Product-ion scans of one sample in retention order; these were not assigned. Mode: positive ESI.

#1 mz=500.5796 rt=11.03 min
135.0644	11
158.9906	100
177.1235	11
221.1487	11
226.9913	57
277.1870	11
369.3090	18
415.3843	13
431.4256	16
443.4283	13
443.4539	16
468.4073	12
497.6610	56
498.6656	19

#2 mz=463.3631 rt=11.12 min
226.9874	59
251.1680	45
265.1897	38
277.2229	46
315.2286	52
392.7808	38
404.3602	38
405.3695	41
460.3547	45
461.2936	42
461.3595	100
461.3952	79
461.4300	77
461.5249	40

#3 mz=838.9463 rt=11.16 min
214.1634	14
217.1625	14
226.9890	53
249.2201	14
294.9847	16
346.3207	17
359.3061	15
362.3107	14
362.9857	25
397.9738	14
430.9880	100
494.6517	20
498.9854	32
566.9803	39

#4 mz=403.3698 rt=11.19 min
91.0707	84
163.1301	73
167.0558	77
175.1395	71
193.1143	76
220.1648	69
233.1177	77
317.1580	69
331.2695	69
358.8034	84
364.0444	71
387.3563	80
401.2869	100
401.3307	84

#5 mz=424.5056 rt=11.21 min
111.0628	34
123.1403	40
125.0762	39
172.1976	100
178.1953	37
200.2351	34
201.2391	36
227.2142	34
233.2515	34
256.3155	34
275.2073	35
341.4120	34
377.3925	37
422.4464	35

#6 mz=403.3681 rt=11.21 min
123.1425	66
193.1146	49
203.1382	52
211.1680	51
213.0378	46
221.1555	59
254.2258	49
317.2929	68
345.2587	53
347.2712	51
357.2519	47
401.3037	100
401.3316	76
401.3679	65

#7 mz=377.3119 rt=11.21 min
109.0831	34
140.8794	34
149.8807	44
173.0595	32
231.1678	33
249.2141	42
277.2039	33
319.2068	31
333.2596	37
345.2587	31
361.2705	37
364.2459	41
375.3176	100
375.3572	58

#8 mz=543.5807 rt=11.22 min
129.0496	23
163.1759	23
269.1258	21
303.2413	22
305.1960	23
333.2341	24
417.4385	31
419.3469	22
513.3952	23
540.6808	22
541.4044	34
541.4347	31
541.5303	22
541.5862	100

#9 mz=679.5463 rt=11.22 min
194.9304	40
200.9917	42
226.9878	73
242.9691	41
272.2960	40
303.3211	41
353.2826	42
388.3169	44
417.3560	40
551.4128	49
552.4235	41
663.5624	100
677.5193	48
677.6163	78

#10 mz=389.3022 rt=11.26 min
103.9762	49
106.9421	49
127.0923	55
225.1129	54
225.1608	52
232.1981	54
263.1715	67
279.1843	49
303.2264	70
317.2329	49
330.2266	49
331.2741	49
359.2490	50
387.3008	100

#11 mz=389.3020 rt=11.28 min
82.0713	32
144.1564	30
149.0487	46
151.1018	31
179.0122	32
204.1355	30
233.2093	30
237.1950	39
321.0021	34
321.2982	30
328.2319	32
331.2428	63
386.3352	30
387.2977	100

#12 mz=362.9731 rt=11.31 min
90.9916	12
158.9909	47
181.1127	18
221.1512	19
226.9911	52
231.2088	12
263.2531	12
275.2113	21
292.2362	13
295.2040	15
360.3236	12
361.2246	18
361.2989	54
361.3321	100

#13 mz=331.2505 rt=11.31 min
97.0826	76
107.1034	71
113.0823	71
113.1183	100
119.1061	85
166.1477	60
175.1778	53
232.2360	59
240.3038	79
263.1788	72
274.2723	85
302.2046	64
317.3484	71
329.2501	95

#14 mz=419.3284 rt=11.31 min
123.0971	34
196.1231	34
287.2016	34
331.2846	34
331.3571	44
332.1946	34
359.3165	41
367.2330	39
403.3181	34
416.4928	50
417.3201	64
417.3661	44
417.3938	100
417.5018	46

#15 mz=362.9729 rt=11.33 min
123.0665	11
157.1148	11
158.9906	44
224.1396	11
226.2724	11
226.9884	44
247.1688	18
293.2211	15
304.1706	11
314.1448	11
360.4341	11
361.2148	19
361.2939	74
361.3348	100

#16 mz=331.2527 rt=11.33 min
92.0678	51
111.0618	54
136.1349	57
168.0005	51
175.1071	58
186.2032	57
226.1077	49
233.1323	57
272.7226	100
274.2928	61
277.1849	59
290.2056	59
312.3798	83
329.2509	93

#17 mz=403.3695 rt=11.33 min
152.1423	52
157.1272	50
193.1191	51
233.1304	49
250.1507	47
261.1941	65
263.2104	48
278.2198	47
331.2548	62
333.2629	46
339.2928	44
343.2605	44
401.3352	62
401.3758	100

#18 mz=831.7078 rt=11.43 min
163.1659	48
214.1870	57
216.9607	47
226.9904	100
273.2035	47
324.1873	52
410.5020	49
411.5061	72
420.9537	68
495.6577	58
508.6646	56
536.6650	58
829.6363	63
829.8258	75

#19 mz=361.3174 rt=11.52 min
104.9843	25
137.1127	20
158.9860	100
171.1418	21
193.1183	22
226.9776	35
231.0866	23
247.0759	21
289.1757	19
303.1573	22
313.2593	22
344.3294	21
359.2592	24
359.2939	32

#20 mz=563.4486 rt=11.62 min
158.9813	39
178.1941	9
226.9796	100
241.2506	9
248.1753	9
284.3277	12
291.2000	11
335.2524	9
547.8741	9
560.3976	10
560.4645	10
561.4315	27
561.5328	22
563.4473	57

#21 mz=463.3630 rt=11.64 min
108.0967	38
116.0694	39
123.0670	36
193.1151	39
223.1675	40
315.2365	44
337.2468	53
349.2573	53
376.8976	37
401.3285	49
415.4345	43
443.3796	37
461.3529	71
461.4187	100

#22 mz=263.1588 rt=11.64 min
90.9919	60
123.1081	58
197.9021	43
215.1675	8
218.2147	47
229.8819	100
239.8955	47
249.1580	44

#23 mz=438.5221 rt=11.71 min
111.0629	53
158.1480	57
163.1810	63
201.1179	55
214.2499	93
225.1370	57
231.8949	55
234.0063	55
251.1615	100
284.3418	78
335.3125	54
383.2520	54
419.2658	74
436.5210	61

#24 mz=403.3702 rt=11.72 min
133.0096	63
133.0486	74
179.1018	64
199.0204	63
262.2319	66
303.2105	94
331.3006	80
345.2184	99
347.2428	100
361.2249	71
371.2390	65
387.3040	79
401.3206	96
401.3700	88

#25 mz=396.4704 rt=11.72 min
123.0632	55
123.1360	56
130.1488	64
137.0829	55
149.1580	65
152.1655	69
191.0099	56
235.1770	55
265.1473	59
271.1381	59
283.1695	63
378.4666	100
394.2271	69
394.2767	66

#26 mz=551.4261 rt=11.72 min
137.0806	52
139.1790	60
172.7901	52
221.1675	54
226.9883	53
267.1574	53
270.3225	55
321.2945	53
349.2502	66
489.3654	67
501.5716	53
534.6415	60
534.6922	74
549.4470	100

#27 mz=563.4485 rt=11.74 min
153.0773	10
158.9845	24
177.1573	19
181.1072	10
222.1560	10
226.9825	100
227.9902	10
282.3533	15
284.3352	24
560.5193	15
561.4094	15
561.4494	20
561.5305	12
561.5639	12

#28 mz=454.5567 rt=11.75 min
109.1159	55
123.1035	31
187.1407	28
198.2413	33
202.2437	62
226.2846	100
230.2806	37
252.9108	28
256.3028	44
258.3150	47
280.8829	31
385.3296	38
385.3638	38
389.2890	49

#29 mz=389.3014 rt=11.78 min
123.1046	71
137.1546	73
149.0917	73
149.1573	75
165.1161	84
179.0166	73
207.1688	64
241.1134	73
289.1651	64
304.2081	100
325.2333	82
341.2600	79
382.6879	75
387.2949	93

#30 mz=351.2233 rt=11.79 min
119.1049	45
123.0986	92
125.0423	45
142.1481	47
179.1727	78
217.0681	42
224.1664	44
238.1585	58
265.1591	46
265.2693	57
291.1621	50
293.2607	100
305.2018	46
349.2977	52

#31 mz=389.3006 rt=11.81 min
139.1038	100
179.1347	79
193.1837	82
199.0288	73
221.1527	92
259.1851	81
263.1255	73
275.1877	94
303.0545	77
317.2471	81
319.2036	81
335.2323	73
341.2578	73
387.2648	87

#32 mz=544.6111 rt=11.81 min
123.1007	50
147.1423	50
181.0124	49
181.1142	66
195.0946	63
200.9852	51
222.0357	51
289.8674	51
419.3921	49
445.4270	47
459.4655	59
485.4120	57
542.5049	72
542.6348	100

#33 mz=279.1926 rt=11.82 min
120.1112	28
123.0632	29
133.1198	40
134.1276	34
143.1091	34
171.9930	34
175.1635	34
184.1376	100
191.1309	34
234.1586	33
249.2112	24
256.1083	32
264.2050	43
277.2180	30

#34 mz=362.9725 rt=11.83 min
122.9898	12
135.0276	12
158.9883	100
167.0965	12
177.1520	14
226.9864	41
263.2332	13
307.2169	13
307.2744	12
360.3726	13
361.2238	31
361.2849	54
361.3296	94
361.4313	18

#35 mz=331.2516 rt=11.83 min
119.0996	83
122.1172	100
123.0538	75
128.0832	72
153.1436	72
177.1573	93
240.1840	72
263.1695	67
275.2096	67
277.1812	68
298.8336	70
314.2288	85
329.2223	88
329.2279	75

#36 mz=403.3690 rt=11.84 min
109.0848	82
144.0936	89
165.0700	84
172.1045	85
236.1843	100
249.2333	90
291.1621	82
299.1365	90
301.1987	90
317.2661	87
332.2527	81
378.8156	84
401.2929	100
401.3709	87

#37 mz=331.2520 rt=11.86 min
91.0681	70
106.0743	100
119.1001	98
120.1036	74
200.8424	74
219.1366	74
226.7926	80
232.2459	98
236.1007	88
270.1958	94
273.2016	74
288.3182	74
312.3777	64
315.2161	100

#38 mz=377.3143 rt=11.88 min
126.9986	34
173.0077	30
177.0418	27
221.1438	30
263.2021	50
265.1870	28
265.2119	28
289.2912	29
308.2085	30
319.1985	37
334.2701	28
375.2502	29
375.3070	100
375.3529	35

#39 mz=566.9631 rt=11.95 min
158.9870	37
226.9858	100
227.9899	19
287.3138	7
353.2854	7
362.9857	7
365.2637	6
419.3984	6
467.3664	6
501.4530	8
563.4620	8
564.4728	16
564.6989	17
565.4371	12

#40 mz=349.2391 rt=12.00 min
107.0806	39
163.0968	29
173.1507	35
184.1313	28
189.9101	27
194.1161	29
208.1235	36
235.1140	28
249.2152	27
273.2469	26
291.1845	31
293.1778	30
303.2348	29
349.2347	100

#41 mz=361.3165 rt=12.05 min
123.0935	62
153.0741	46
158.9881	100
173.1549	48
179.0129	44
179.1621	38
233.1390	41
271.1796	46
295.1526	43
313.2691	48
317.2450	57
319.2935	43
345.2304	48
359.2943	43

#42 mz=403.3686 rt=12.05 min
153.0741	83
189.0075	72
215.1175	64
229.1325	72
250.1856	65
256.2063	80
271.1842	100
293.1635	60
303.2294	61
305.2883	71
331.2476	57
335.2589	56
360.3710	56
401.2621	61

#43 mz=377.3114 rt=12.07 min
125.1109	37
141.1070	43
161.1666	43
163.0953	67
170.9899	40
175.0505	44
230.2238	45
235.1912	41
259.1450	44
279.1988	52
311.0877	39
339.1578	44
375.2796	100
375.2901	59

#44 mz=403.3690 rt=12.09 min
143.1177	46
163.1441	47
210.1833	46
247.7611	55
263.2312	63
287.1613	47
305.2212	53
315.2357	65
317.2477	61
331.2575	73
337.2518	47
344.9273	54
373.7250	46
403.3693	100

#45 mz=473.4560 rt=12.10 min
123.1333	31
158.9788	23
172.1371	43
173.1345	32
275.1866	24
415.4065	26
457.3786	36
471.2555	25
471.3279	39
471.3707	41
471.3919	36
471.4012	26
471.4352	40
473.4564	100

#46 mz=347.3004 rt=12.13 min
139.0879	83
173.0362	100
177.1104	83
179.1240	91
213.1333	83
221.1431	79
235.1577	85
261.1421	87
261.2193	91
273.1986	79
288.1736	85
303.2949	98
317.2057	100
345.2593	83

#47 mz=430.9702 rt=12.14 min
123.0585	10
158.9860	100
161.1169	11
173.0876	11
226.9830	28
231.0937	10
236.1409	12
329.6982	12
362.3344	16
374.3676	14
375.2708	16
429.2637	19
429.3235	19
429.3829	18

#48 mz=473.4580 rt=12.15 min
126.1177	22
162.0889	20
172.1374	54
226.9849	21
239.0340	21
263.1557	21
305.2944	21
321.1275	24
370.3615	20
387.3099	21
417.4131	25
437.8440	21
471.4062	29
473.4615	100

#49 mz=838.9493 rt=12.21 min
60.0656	8
124.1436	9
172.8851	9
226.9909	63
240.0997	8
260.1710	9
333.2650	9
362.9898	66
430.9892	100
498.9820	30
512.9020	9
523.6962	10
531.3032	9
564.4202	9

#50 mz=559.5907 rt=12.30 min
173.1273	42
195.0946	45
216.9495	52
218.9526	67
223.1245	63
226.9817	95
445.3950	45
489.3523	51
499.4008	43
501.4601	52
557.4410	56
557.4995	99
557.5117	100
557.5750	79

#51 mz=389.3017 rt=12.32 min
121.0027	7
153.0819	6
181.1020	5
191.0934	6
213.1665	7
237.1616	6
246.9477	6
262.2155	6
277.2117	6
319.2248	6
321.2396	10
330.2383	6
387.2838	15
389.3003	100

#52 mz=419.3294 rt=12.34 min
123.0519	13
140.1499	12
162.1266	12
179.1253	12
202.1079	11
279.2203	11
285.1216	11
291.2679	15
293.1707	17
362.3199	13
417.2958	34
417.3487	19
417.4225	14
419.3293	100

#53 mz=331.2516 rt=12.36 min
107.0761	14
121.0793	21
137.1127	16
193.1046	14
232.2439	16
247.1542	16
254.3180	25
260.2798	16
263.1446	17
275.1957	17
276.2978	15
316.3530	17
329.2345	40
331.2504	100

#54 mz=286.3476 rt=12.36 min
109.1207	80
161.1650	80
171.1210	71
174.1021	85
180.1635	63
183.1219	98
185.1422	100
199.1533	90
212.2347	100
215.1556	80
217.0726	93
217.1547	88
229.1030	80
284.2585	90

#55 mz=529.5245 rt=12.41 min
119.1014	58
158.9877	58
219.1616	58
226.9859	77
233.0810	58
257.1151	59
262.1859	73
278.2362	65
286.1674	63
361.3214	57
422.3174	59
471.4799	78
527.4714	69
527.5326	100

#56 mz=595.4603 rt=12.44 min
217.1930	49
226.9884	69
228.2666	51
317.2412	49
321.0210	54
323.2360	48
351.2295	70
422.2969	54
494.6509	100
525.3801	73
527.5010	49
538.6883	78
578.7100	57
593.4848	70

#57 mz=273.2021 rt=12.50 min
121.1451	7
133.1151	28
135.0673	25
141.0495	42
159.1077	23
160.1412	37
176.1759	40
179.1313	35
188.0987	19
207.8626	10
244.2355	21
259.1706	16
271.2215	23
273.2050	100

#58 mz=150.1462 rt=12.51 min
66.9702	34
103.0650	33
106.0794	36
108.0959	45
118.0715	45
119.0837	32
120.0966	100
121.0904	29
123.1161	36
133.0952	57
134.1147	48
135.1241	76
136.1199	30
150.1487	39

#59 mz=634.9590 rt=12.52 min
158.9871	16
215.1510	4
218.1657	4
221.2044	4
226.9842	100
227.9913	10
262.2145	8
307.2451	4
339.7450	7
362.9775	15
522.6727	5
631.5046	4
631.6036	6
631.6506	4

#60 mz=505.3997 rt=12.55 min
191.1014	45
242.1299	42
333.2202	45
375.3715	48
389.2631	45
389.3770	47
435.3345	42
437.3121	60
443.4221	48
447.4213	45
502.5356	42
503.4004	96
503.4395	87
503.4756	100

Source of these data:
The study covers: Acropora, Porites
Acquired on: maXis
Preparation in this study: Tissue discs extracted in 70% methanol/30% water; Bruker maXis qTOF, water-acetonitrile gradient with 0.1% formic acid, 0.5 ml/min, positive mode data-dependent MS/MS.
This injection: transect sample: E; method: maXis qTOF positive mode; setting: Starbuck island; extract: 70% methanol; material: coral or algae tissue disc
Data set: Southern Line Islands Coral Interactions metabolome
